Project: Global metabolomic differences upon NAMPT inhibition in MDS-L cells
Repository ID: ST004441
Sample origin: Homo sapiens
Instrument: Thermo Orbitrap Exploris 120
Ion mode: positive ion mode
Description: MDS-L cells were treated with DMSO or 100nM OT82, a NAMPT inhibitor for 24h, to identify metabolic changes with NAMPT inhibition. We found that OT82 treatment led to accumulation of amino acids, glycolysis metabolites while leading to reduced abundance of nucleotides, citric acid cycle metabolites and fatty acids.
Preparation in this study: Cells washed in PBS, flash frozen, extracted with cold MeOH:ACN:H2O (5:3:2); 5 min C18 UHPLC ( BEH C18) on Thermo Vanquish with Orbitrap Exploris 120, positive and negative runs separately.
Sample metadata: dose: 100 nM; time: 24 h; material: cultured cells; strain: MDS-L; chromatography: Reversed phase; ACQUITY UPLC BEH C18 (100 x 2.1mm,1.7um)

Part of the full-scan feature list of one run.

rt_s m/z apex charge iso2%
127 319.225 5.6e4 - -
127 764.523 4.8e4 - -
127 319.188 4.7e4 - -
127 237.149 4.3e4 - -
127 802.536 3.8e4 - -
127 388.270 2.9e4 - -
127 124.087 4.3e5 - -
127 140.082 3.0e5 - -
127 295.227 2.9e5 1 -
127 313.238 2.2e5 1 -
127 99.055 2.2e5 - -
127 301.076 1.7e5 - -
127 110.071 9.6e4 - -
127 185.154 8.0e4 - -
127 348.326 7.1e4 - -
127 388.342 6.2e4 - -
127 769.593 5.6e4 - -
127 76.039 5.3e4 - -
127 305.172 4.9e4 - -
127 123.080 4.5e4 - -
127 100.040 4.3e4 - -
127 277.179 3.9e4 - -
127 215.164 3.9e4 - -
127 556.860 2.9e4 - -
127 393.225 2.8e4 - -
127 192.138 1.5e5 - -
127 420.885 8.9e4 - -
127 80.948 7.0e4 - -
127 323.183 6.6e4 - -
127 181.122 5.3e4 - -
127 328.248 4.6e4 - -
127 283.191 4.4e4 - -
127 86.097 3.7e4 - -
127 294.240 3.3e4 - -
127 448.291 2.6e5 - -
127 256.300 1.1e5 - -
127 272.258 8.4e4 - -
127 165.091 6.4e4 - -
127 362.853 5.6e4 - -
127 595.014 5.2e4 - -
127 249.146 4.4e4 - -
127 593.018 4.4e4 - -
127 738.543 4.3e4 - -
127 381.225 4.1e4 - -
127 333.167 3.6e4 - -
127 441.209 3.3e4 - -
127 494.245 3.2e4 - -
127 119.029 2.9e4 - -
128 618.090 5.2e4 - -
128 97.076 4.9e4 - -
128 325.321 3.9e4 - -
128 346.223 3.7e4 - -
128 286.238 3.2e4 - -
128 158.964 3.3e5 - -
128 430.914 2.2e5 - -
128 294.939 1.7e5 - -
128 418.280 1.6e5 1 -
128 274.201 8.7e4 - -
128 383.243 7.9e4 - -
128 257.175 4.9e4 - -
128 352.319 4.8e4 - -
128 516.317 4.4e4 - -
128 200.000 3.1e4 - -
128 374.290 3.1e4 - -
128 446.311 2.3e5 1 -
128 205.017 1.4e5 - -
128 314.305 1.4e5 1 -
128 493.241 1.1e5 - -
128 297.133 9.6e4 - -
128 439.209 7.4e4 - -
128 225.149 6.8e4 - -
128 291.157 6.6e4 - -
128 672.422 5.3e4 - -
128 307.188 4.4e4 - -
128 651.443 4.1e4 - -
128 426.358 3.7e4 - -
128 610.185 3.3e4 - -
128 546.354 3.1e4 - -
129 299.183 3.2e5 - -
129 304.894 3.2e5 - -
129 362.926 2.6e5 - -
129 329.005 2.0e5 - -
129 174.128 1.8e5 - -
129 327.008 1.7e5 - -
129 298.347 1.5e5 - -
129 218.920 1.3e5 - -
129 239.162 1.2e5 - -
129 311.185 9.5e4 - -
129 302.233 5.9e4 - -
129 286.310 5.0e4 - -
129 476.264 4.9e4 - -
129 346.332 4.4e4 - -
129 440.359 3.1e4 - -
129 198.185 3.0e5 - -
129 372.882 1.3e5 - -
129 322.259 9.5e4 - -
129 209.946 7.5e4 - -
129 155.994 6.6e4 - -
129 225.196 5.9e4 - -
129 331.002 5.4e4 - -
129 277.201 3.8e4 - -
129 294.228 3.7e4 - -
129 275.162 3.7e4 - -
129 305.209 3.3e4 - -
129 281.295 3.3e5 1 -
129 530.333 6.6e4 - -
129 431.206 5.8e4 - -
129 823.380 2.1e5 1 -
129 194.154 6.9e4 - -
130 256.582 3.5e5 2 -
130 135.079 1.4e5 - -
130 254.585 1.3e5 - -
130 234.071 1.2e5 - -
130 147.065 1.0e5 - -
130 242.011 1.0e5 - -
130 129.055 9.5e4 - -
130 229.141 4.7e4 - -
130 376.357 4.1e4 - -
130 515.136 4.1e5 1 -
130 165.076 3.9e5 - -
130 856.376 2.5e5 2 -
130 264.588 1.9e5 2 -
130 441.173 1.6e5 2 -
130 444.169 1.6e5 - -
130 507.257 1.4e5 - -
130 177.055 1.4e5 - -
130 236.069 1.4e5 - -
130 257.580 1.4e5 - -
130 278.093 1.3e5 - -
130 249.206 1.2e5 - -
130 279.123 9.6e4 - -
130 261.131 4.8e4 - -
130 446.254 3.6e5 1 -
130 271.188 2.0e5 - -
130 919.385 2.0e5 1 -
130 277.096 2.0e5 2 -
130 119.087 1.6e5 - -
130 483.249 1.5e5 - -
130 537.119 1.4e5 - -
130 340.321 1.3e5 - -
130 462.249 1.3e5 - -
130 514.317 7.4e4 - -
130 133.064 6.5e4 - -
130 277.107 6.4e4 - -
130 641.156 2.0e5 - -
130 244.074 1.8e5 - -
130 295.191 1.6e5 - -
130 573.169 1.5e5 - -
130 502.280 1.2e5 - -
130 90.008 1.2e5 - -
130 335.057 1.0e5 - -
131 495.152 1.3e5 - -
131 400.342 3.9e5 - -
131 91.055 2.9e5 - -
131 90.507 1.5e5 - -
131 172.170 1.4e5 - -
131 134.097 1.3e5 - -
131 83.208 1.2e5 - -
131 650.440 1.1e5 - -
131 408.293 9.9e4 - -
131 816.563 7.4e4 - -
131 109.524 6.1e4 - -
131 134.095 8.9e4 - -
131 82.048 8.2e4 - -
131 153.127 6.2e4 - -
131 144.066 5.2e4 - -
132 240.269 3.5e5 - -
132 172.956 1.4e5 - -
132 87.004 1.1e5 - -
132 293.172 8.2e4 - -
132 80.948 1.4e5 - -
132 371.358 8.7e4 - -
132 755.540 5.7e4 - -
132 768.553 8.0e4 - -
132 163.991 7.4e4 - -
133 304.894 2.8e5 - -
133 158.096 1.3e5 - -
133 119.086 1.0e5 - -
133 98.014 7.0e4 - -
133 112.520 6.9e4 - -
133 586.453 5.7e4 - -
133 91.505 5.1e4 - -
133 718.575 4.8e4 - -
133 446.254 1.8e5 - -
133 159.969 1.5e5 - -
133 475.289 1.3e5 - -
133 228.196 4.7e4 - -
133 451.209 2.6e5 1 -
133 256.227 1.0e5 - -
133 278.209 9.6e4 - -
133 372.347 9.1e4 - -
133 429.227 7.6e4 - -
133 176.106 5.6e4 - -
133 725.557 5.4e4 - -
133 415.303 4.6e4 - -
133 790.537 4.5e4 - -
133 238.907 2.9e4 - -
133 126.972 2.8e4 - -
134 430.259 3.5e5 1 -
134 407.183 1.5e5 - -
